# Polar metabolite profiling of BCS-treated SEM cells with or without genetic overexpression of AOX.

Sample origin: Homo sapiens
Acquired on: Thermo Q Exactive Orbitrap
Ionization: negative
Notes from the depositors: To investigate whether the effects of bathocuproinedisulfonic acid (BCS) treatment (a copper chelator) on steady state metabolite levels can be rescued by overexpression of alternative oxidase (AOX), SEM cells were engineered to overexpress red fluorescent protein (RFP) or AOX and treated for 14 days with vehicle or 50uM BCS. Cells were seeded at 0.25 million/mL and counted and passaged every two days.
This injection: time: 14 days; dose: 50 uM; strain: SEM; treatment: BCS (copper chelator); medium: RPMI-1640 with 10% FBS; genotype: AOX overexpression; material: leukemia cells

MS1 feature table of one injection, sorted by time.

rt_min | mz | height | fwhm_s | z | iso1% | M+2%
9.80 | 115.040 | 3.6e5 | 359 | - | - | -
9.80 | 138.986 | 2.7e5 | 6 | - | - | -
9.80 | 152.012 | 2.6e5 | 13 | - | - | -
9.80 | 175.087 | 2.1e5 | 12 | - | - | -
9.80 | 534.122 | 2.0e5 | 4 | - | - | -
9.80 | 175.035 | 1.7e5 | 4 | - | - | -
9.80 | 358.091 | 1.6e5 | 3 | - | - | -
9.80 | 131.071 | 1.6e5 | 7 | - | - | -
9.80 | 92.022 | 1.5e5 | 25 | - | - | -
9.80 | 159.066 | 1.3e5 | 181 | - | - | -
9.80 | 99.045 | 1.1e5 | 39 | - | - | -
9.80 | 114.056 | 1.1e5 | 7 | - | - | -
9.80 | 362.993 | 1.1e5 | 4 | - | - | -
9.80 | 350.975 | 1.0e5 | 4 | - | - | -
9.80 | 184.038 | 1.0e5 | 9 | - | - | -
9.80 | 116.080 | 9.9e4 | 12 | - | - | -
9.80 | 213.150 | 9.6e4 | 13 | - | - | -
9.80 | 166.015 | 9.5e4 | 97 | - | - | -
9.80 | 113.061 | 9.4e4 | 127 | - | - | -
9.80 | 220.032 | 9.1e4 | 7 | - | - | -
9.80 | 224.028 | 9.0e4 | 4 | - | - | -
9.80 | 131.083 | 9.0e4 | 9 | - | - | -
9.80 | 111.020 | 8.9e4 | 37 | - | - | -
9.80 | 170.028 | 8.8e4 | 10 | - | - | -
9.80 | 172.958 | 8.6e4 | 22 | - | - | -
9.80 | 183.013 | 6.9e4 | 7 | - | - | -
9.80 | 167.036 | 6.2e4 | 15 | - | - | -
9.83 | 245.062 | 1.4e5 | 16 | - | - | -
9.83 | 303.045 | 5.4e4 | 13 | - | - | -
9.85 | 374.086 | 1.7e5 | 21 | 1 | 14 | -
9.85 | 171.066 | 1.7e5 | 506 | - | - | -
9.85 | 100.986 | 6.4e4 | 10 | - | - | -
9.85 | 112.999 | 5.7e4 | 6 | - | - | -
9.85 | 352.997 | 5.3e4 | 7 | - | - | -
9.85 | 185.969 | 5.3e4 | 7 | - | - | -
9.85 | 148.994 | 5.0e4 | 16 | - | - | -
9.87 | 686.125 | 5.2e5 | 10 | 1 | 29 | 15
9.87 | 300.049 | 1.2e5 | 9 | - | - | -
9.87 | 191.009 | 1.0e5 | 18 | - | - | -
9.87 | 392.096 | 7.2e4 | 25 | - | - | -
9.87 | 197.912 | 7.2e4 | 44 | - | - | -
9.87 | 267.072 | 5.2e4 | 13 | - | - | -
9.87 | 334.125 | 4.8e4 | 10 | - | - | -
9.89 | 689.129 | 1.1e5 | 12 | 1 | 24 | -
9.90 | 251.024 | 2.1e5 | 12 | 2 | 25 | -
9.90 | 464.991 | 7.2e4 | 15 | - | - | -
9.90 | 96.009 | 7.0e4 | 15 | - | - | -
9.90 | 215.092 | 5.9e4 | 15 | - | - | -
9.90 | 141.056 | 5.0e4 | 6 | - | - | -
9.90 | 412.064 | 4.9e4 | 8 | - | - | -
9.92 | 307.065 | 9.8e5 | 10 | 1 | 8 | 5
9.92 | 426.937 | 8.6e5 | 3 | - | - | -
9.92 | 347.039 | 6.4e5 | 3 | 1 | 10 | -
9.92 | 374.041 | 6.0e5 | 3 | - | - | -
9.92 | 260.992 | 5.0e5 | 6 | - | - | -
9.92 | 350.976 | 3.0e5 | 4 | - | - | -
9.92 | 392.053 | 3.0e5 | 4 | - | - | -
9.92 | 362.993 | 2.4e5 | 3 | - | - | -
9.92 | 550.117 | 1.6e5 | 16 | - | - | -
9.92 | 275.014 | 1.6e5 | 3 | - | - | -
9.92 | 586.991 | 1.1e5 | 6 | - | - | -
9.92 | 321.000 | 8.5e4 | 4 | - | - | -
9.92 | 387.068 | 8.5e4 | 3 | - | - | -
9.92 | 335.042 | 5.0e4 | 9 | - | - | -
9.92 | 295.886 | 4.9e4 | 4 | - | - | -
9.92 | 143.108 | 1.1e6 | 43 | - | - | -
9.92 | 112.988 | 7.2e5 | 12 | - | - | -
9.92 | 123.999 | 6.0e5 | 40 | - | - | -
9.92 | 155.993 | 5.6e5 | 21 | - | - | -
9.92 | 138.986 | 2.7e5 | 6 | - | - | -
9.92 | 175.032 | 2.4e5 | 6 | - | - | -
9.92 | 525.036 | 2.3e5 | 13 | 1 | 23 | 11
9.92 | 197.979 | 1.7e5 | 13 | - | - | -
9.92 | 197.977 | 1.6e5 | 22 | - | - | -
9.92 | 98.025 | 1.5e5 | 180 | - | - | -
9.92 | 197.057 | 9.3e4 | 12 | - | - | -
9.92 | 153.990 | 8.2e4 | 12 | - | - | -
9.92 | 109.041 | 7.4e4 | 10 | - | - | -
9.92 | 155.108 | 7.3e4 | 36 | - | - | -
9.92 | 354.073 | 7.0e4 | 10 | - | - | -
9.92 | 173.046 | 6.8e4 | 7 | - | - | -
9.92 | 490.873 | 6.6e4 | 6 | - | - | -
9.92 | 319.040 | 6.1e4 | 9 | - | - | -
9.92 | 260.071 | 5.9e4 | 9 | - | - | -
9.92 | 118.030 | 5.3e4 | 7 | - | - | -
9.95 | 473.081 | 1.5e5 | 11 | - | - | -
9.95 | 546.099 | 1.1e5 | 10 | - | - | -
9.95 | 197.994 | 1.1e5 | 15 | - | - | -
9.95 | 503.093 | 9.9e4 | 7 | - | - | -
9.95 | 717.066 | 9.2e4 | 10 | - | - | -
9.95 | 133.087 | 8.2e4 | 21 | - | - | -
9.95 | 226.083 | 8.1e4 | 7 | - | - | -
9.95 | 697.054 | 8.1e4 | 9 | 1 | 18 | -
9.95 | 371.020 | 6.6e4 | 10 | - | - | -
9.95 | 168.984 | 6.3e4 | 7 | - | - | -
9.95 | 122.033 | 5.8e4 | 9 | - | - | -
9.95 | 245.039 | 5.6e4 | 15 | - | - | -
9.95 | 128.007 | 5.1e4 | 7 | - | - | -
9.95 | 678.077 | 4.9e4 | 9 | - | - | -
9.95 | 239.129 | 4.9e4 | 4 | - | - | -
